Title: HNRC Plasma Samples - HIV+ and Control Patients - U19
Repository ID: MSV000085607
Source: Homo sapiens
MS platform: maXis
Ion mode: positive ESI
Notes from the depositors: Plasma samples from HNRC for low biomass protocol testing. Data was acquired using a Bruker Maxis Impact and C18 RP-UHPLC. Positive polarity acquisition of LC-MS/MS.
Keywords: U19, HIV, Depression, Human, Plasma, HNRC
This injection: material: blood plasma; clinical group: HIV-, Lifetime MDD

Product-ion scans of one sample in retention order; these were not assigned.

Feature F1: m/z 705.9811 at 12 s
50-100%: 216.924
10-50%: 226.953 206.895 278.895 96.923 158.965 90.977 218.922 232.897 264.852 256.822 288.922 208.892 254.826 266.852 196.867 80.947 198.864 394.803 270.797 191.080 200.041 390.798 219.085 112.896 326.819 392.796 242.926 203.055 114.893 248.872 268.857 460.973 258.820
0-10%: 106.952 98.920

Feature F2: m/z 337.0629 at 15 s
50-100%: 337.063 279.057 204.025
10-50%: 132.003 146.020 203.077 178.010 233.052 175.045 261.048 221.088 138.053 221.022
0-10%: 217.058 221.051 164.030 160.034 189.063 280.062 247.067 162.051 177.062 182.041 134.016 235.066 191.075 280.092 147.024 265.067 96.922 219.077 231.056 104.106 205.031 179.008 86.096

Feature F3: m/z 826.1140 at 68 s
50-100%: 622.029
10-50%: 188.071 205.098 623.035
0-10%: 540.010 206.098

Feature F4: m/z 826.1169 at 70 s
50-100%: 622.028
10-50%: 188.071 623.031 205.098
0-10%: 189.074

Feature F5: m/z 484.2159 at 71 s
50-100%: 120.081
10-50%: 173.057 272.136 235.110
0-10%: 145.063 474.247 175.121 127.050 217.097 158.093 207.113 255.113 369.147 403.202 386.187 274.121 352.126 159.081 229.095 475.250 95.061 368.163 228.101 186.084 189.106 208.119 121.087 289.167 309.118 103.054 238.087 279.065 200.106 128.056 362.139

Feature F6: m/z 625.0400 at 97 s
50-100%: 622.029
10-50%: 623.032 540.006
0-10%: 477.990 558.016

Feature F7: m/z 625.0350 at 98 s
50-100%: 622.029
10-50%: 623.032 540.006
0-10%: 477.991 558.018

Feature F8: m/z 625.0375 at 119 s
50-100%: 622.028
10-50%: 623.031 540.007
0-10%: 477.990 558.017

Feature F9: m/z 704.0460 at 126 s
50-100%: 644.012
10-50%: 602.023 645.005
0-10%: 84.079 622.034 685.977

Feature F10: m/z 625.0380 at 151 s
50-100%: 622.029
10-50%: 623.032 540.007
0-10%: 477.991 558.018

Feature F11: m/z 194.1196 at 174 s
50-100%: 138.067
10-50%: 110.071 123.042 107.049 135.046
0-10%: 109.040 139.068 136.049 194.123 121.089

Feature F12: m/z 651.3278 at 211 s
50-100%: 239.115 352.200
10-50%: 195.089 651.329 222.088 211.121 167.095 175.120 166.062 423.237
0-10%: 417.247 240.117 223.156 353.200 233.129 251.157 110.072 122.072 348.159 288.202 350.182 424.236 334.186 168.094 178.060 221.104 204.082 169.099 166.100 194.093 332.113 463.184

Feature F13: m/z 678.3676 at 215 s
50-100%: 173.129
10-50%: 201.126 642.360 258.148 327.170 175.120 174.132 300.157 101.072 643.363
0-10%: 211.145 511.284 240.137 201.086 622.027 415.199 678.363 345.176 625.327 243.143 416.223 304.158 339.200 317.183 186.090 430.271 183.148 202.129 86.095 440.251 432.227 468.245 255.149 72.080 129.106 155.120

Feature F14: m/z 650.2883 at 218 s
50-100%: 159.093 170.061
10-50%: 175.120 298.118 204.114 132.081 187.088 130.066 160.094 580.306 338.186
0-10%: 315.144 158.096 171.064 321.156 195.078 253.097 650.289 451.261 215.122 342.133 641.769 225.103 633.266 633.758 213.086 516.240 471.171 548.750 324.121 120.082 453.163 548.252 241.083 136.076 205.124

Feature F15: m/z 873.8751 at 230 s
50-100%: 873.876
10-50%: 527.269 674.332 497.202 865.364 740.284 865.876 382.177 213.099 337.151 369.201 156.077 723.266 440.232 625.779 240.136 611.244 528.267
0-10%: 821.408 230.078 675.345 244.094 480.179 383.168 344.129 866.372 549.197 110.071 354.180 857.359 864.867 390.218 856.852 451.196 498.204 214.120

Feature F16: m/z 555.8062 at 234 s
50-100%: 173.128 86.096 201.125 136.077
10-50%: 129.103 147.113 260.199 375.225 260.129 279.099 437.166 159.079 538.214 237.126 380.146 419.156 130.087 538.281 183.113 288.202 242.113 520.206 215.140 302.173
0-10%: 265.120 405.177 131.084 304.130 187.148 202.127 155.119 261.198 232.129 110.071 174.130 251.104

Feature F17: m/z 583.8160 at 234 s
50-100%: 287.137
10-50%: 213.089 326.173 155.083 558.017 129.103 70.065 425.240 197.130 288.137 190.083 522.294 397.248 169.133
0-10%: 133.061 327.170 270.111 409.207 475.992 325.223 185.097 353.221 198.126 127.087 269.124 426.250 379.237 494.304 260.145 312.154 581.326 156.087 72.080 439.242 456.247 170.138

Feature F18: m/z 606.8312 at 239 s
50-100%: 279.135
10-50%: 173.130 280.138 166.064 251.151
0-10%: 234.124 175.123 326.169 110.071 178.135 133.087 182.083 586.284 159.093 201.126 380.186 183.149 549.788 223.155 197.132 86.097 550.284 177.112 216.100 152.110 199.106 128.109 606.832 225.122 186.092 240.138 308.167 279.098 342.261 120.083 470.136

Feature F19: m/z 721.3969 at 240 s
50-100%: 129.103 562.299 169.135
10-50%: 326.172 721.399 563.303 353.220 197.130 213.088 493.769 260.144 494.273 425.241 269.126 325.225 388.198
0-10%: 254.153 591.828 439.238 661.369 545.274 84.081 397.244 130.105 294.184 456.264 170.138 522.294 592.331 564.303 416.194 327.176 494.774 147.114 544.294 215.124

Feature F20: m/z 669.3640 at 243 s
50-100%: 283.146 136.076 120.081
10-50%: 243.110 311.140 498.343 175.120 132.077 599.389 284.149 553.240 425.185 481.314 442.210 226.083 137.079 652.316 622.024
0-10%: 183.150 278.114 342.181 312.146 499.345 406.173 211.145 261.088 448.272 121.084 297.157 101.072 482.318 244.110 233.095 600.388 324.235 443.191

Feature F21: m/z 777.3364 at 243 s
50-100%: 480.257 333.190 684.345
10-50%: 175.123 685.350 240.134 497.201 246.159 337.152 230.079 382.171 740.285 741.266 120.080 498.196 627.327 481.255 268.130 480.170 158.093 628.325 686.357 316.166 576.204 214.117
0-10%: 724.269 185.057 566.222 229.130 768.824 612.222 159.080 594.211 759.329 203.069 312.119

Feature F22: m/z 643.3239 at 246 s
50-100%: 173.130
10-50%: 201.125 110.072 201.089 252.111 322.189 174.133 86.097
0-10%: 175.121 173.093 272.162 337.201 365.195 580.274 451.230 195.090 537.281 158.093 224.114 223.157 120.081 202.129 565.272 305.162 314.171 215.144

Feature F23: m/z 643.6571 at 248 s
50-100%: 173.130
10-50%: 201.125 110.072 252.112 322.190 86.096 201.089 174.133
0-10%: 175.121 580.280 173.094 272.162 337.199 224.118 195.091 305.163 365.197 451.233 167.095 102.055 537.280 120.082 225.124 366.183 251.149 478.282 372.158 223.157 158.092 565.271 357.182 215.140

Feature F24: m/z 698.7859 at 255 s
50-100%: 120.082 177.089
10-50%: 235.108 382.173 207.113 240.131 497.210 611.240
0-10%: 622.031 178.090 268.127 337.156 121.082 230.077 159.076 324.152 131.082 244.094 576.207 217.099 594.225 334.145 566.219 236.112 214.119 354.180 327.096 373.138 72.080 417.173 338.150 306.150 430.167 307.146 359.120 642.205

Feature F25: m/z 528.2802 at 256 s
50-100%: 251.152 86.097 166.062
10-50%: 437.230 110.072 234.125 132.102 159.092 223.157 173.130 324.146 296.152 252.154 245.187 453.190 316.131 438.233
0-10%: 288.137 435.179 130.066 178.136 306.121 403.161 167.065 481.183 385.153 235.127 201.124 522.211 299.107 271.109 386.141 170.062 297.155 138.068 246.110

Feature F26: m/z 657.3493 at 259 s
50-100%: 434.204 326.173
10-50%: 270.111 269.126 213.089 129.103 425.241 120.081 435.205 155.082 166.087 280.131 353.220 389.182 169.135 417.178 197.131 397.245 522.292 260.143 621.361 263.105 287.137
0-10%: 172.074 337.152 426.243 246.078 409.209 622.360 274.121 70.064 327.177 241.130 298.176 221.095 581.330

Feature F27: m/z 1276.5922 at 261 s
50-100%: 344.184 1169.521
10-50%: 215.140 471.185 1276.591 1048.463 1047.963 1170.527 457.267 1048.971 345.186 187.146 1171.535 1049.465
0-10%: 472.178 927.427 429.275 926.400 458.272 243.136 175.120 1104.999 957.444 928.434 441.235 1049.968 725.390 1039.954 216.147 524.288 638.328 473.186 356.157 1269.559 453.175 1270.584

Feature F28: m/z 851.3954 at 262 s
50-100%: 344.184 215.141 585.265
10-50%: 187.145 471.183 585.771 457.264 212.106 104.053 785.390 472.180 86.098 586.266 345.186 683.276 682.278 813.326 458.269 216.146 385.135 815.308 343.147 814.308
0-10%: 524.282 175.120 586.768 453.175 429.268 642.311 786.379 454.168 638.326 700.289 513.245 213.090 197.126

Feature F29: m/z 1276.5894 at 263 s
50-100%: 344.182 1169.532
10-50%: 457.267 1276.584 215.141 471.184 1048.460 1170.525 187.144 1048.971 345.186 1049.452 1047.969 1171.515 472.175 1049.974 429.273 197.130 928.421
0-10%: 274.188 927.431 175.119 458.268 453.182 1172.515 243.136 958.433 1270.568 926.393 785.411 216.145 473.185 814.316 957.435 524.283 326.175

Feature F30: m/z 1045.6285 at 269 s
50-100%: 1045.629
10-50%: 819.459
0-10%: 310.211 623.341 333.061 439.262 197.130 536.384 526.289 381.213 324.225 798.361 169.135 423.293 799.340 510.259 263.107 624.330 753.456 820.480 536.258 784.371 330.161 552.338 901.551 243.137 508.266 350.144 801.454

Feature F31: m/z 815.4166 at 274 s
50-100%: 815.414
10-50%: 340.127 110.072 427.158 322.116 225.100 714.387 409.146 806.412 175.120 522.232 806.912 714.890 304.106 540.241
0-10%: 401.289 807.415 341.127 428.159 661.370 399.163 288.204 705.381 312.132 278.127 715.387 807.913 757.904 641.290 705.882 523.235 292.103 271.177 530.328 494.235 623.278

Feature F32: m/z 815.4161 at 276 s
50-100%: 815.414 340.127 110.071
10-50%: 427.158 322.116 409.150 225.100 175.120 714.395 522.232 540.238 304.105 714.886 806.906 399.165 806.412 715.394
0-10%: 807.410 401.291 341.129 292.105 428.158 641.291 288.205 312.131 278.131 207.087 661.370 705.879 294.124 323.122 271.178 705.390 623.281 662.375 410.151

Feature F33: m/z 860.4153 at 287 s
50-100%: 860.414 110.072 340.126
10-50%: 427.157 225.100 322.115 522.232 304.106 409.145 540.246 854.410 793.058 854.079 793.394 792.727 795.379
0-10%: 854.749 428.159 175.119 312.130 197.106 341.130 289.164 641.291 787.066 793.725 294.122 855.072 822.406 278.129 323.120 848.414 623.279 302.166 179.093 292.107

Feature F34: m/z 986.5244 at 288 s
50-100%: 986.524
10-50%: 316.166 120.081 334.181
0-10%: 335.185 488.249 317.170 605.336 419.269 447.271 348.195 235.109 489.264 187.111 129.102 892.974 978.006 362.170 603.336 820.441 230.152 977.021 516.288 356.235 216.096 403.196 248.128 587.317 969.000 763.415 833.495 847.470 718.417 261.166 903.983 233.164

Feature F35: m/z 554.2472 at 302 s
50-100%: 554.248
0-10%: 536.238 120.082 500.207 537.242 519.224 268.966 484.264 164.919

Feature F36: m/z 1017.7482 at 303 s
50-100%: 274.121 569.233 765.354 246.125
10-50%: 766.346 277.119 421.186 275.123 570.233 550.230 247.127 120.083 836.380 211.142 554.245 551.231 183.149
0-10%: 156.073 370.198 249.124 383.180 271.204 132.082 187.087 767.357 837.414 874.977 169.134 115.050 907.416 197.132 522.237 229.117 487.250 668.297 636.824

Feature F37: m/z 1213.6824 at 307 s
50-100%: 1213.681
0-10%: 819.468 395.233 623.341 439.256 591.352 169.135 381.213 510.256 310.212 367.235 624.344 440.259 563.350 592.355 492.276 197.131 820.464 526.288 511.257 396.226 821.466 655.344 704.423 833.475 294.179 330.167 86.097 493.277 705.431 498.295 564.357 147.113 508.288 801.443 509.287

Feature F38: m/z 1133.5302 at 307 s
50-100%: 1009.473 1008.968 1133.529 1009.971 302.152
10-50%: 536.250 221.130 155.083 249.124 421.227 449.222 1010.476 274.156 120.082 708.318 550.266 262.153 784.366 697.332 303.155 532.261 508.255 537.257
0-10%: 679.325 518.240 877.431 785.367 450.219 766.360 319.179 492.247 522.268 1000.463 807.388 551.275 1010.967

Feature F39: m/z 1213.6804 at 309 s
50-100%: 1213.682
10-50%: 395.231
0-10%: 623.331 169.138 624.348 819.454 591.362 86.099 439.257 197.130 510.260 381.213 367.244 563.355 364.151

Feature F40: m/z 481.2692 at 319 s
50-100%: 412.286
10-50%: 337.256 430.295 319.243 413.285 158.085 209.135 199.148
0-10%: 431.295 241.196 227.142 213.089 338.255 448.307 229.156 355.264 281.191 157.101
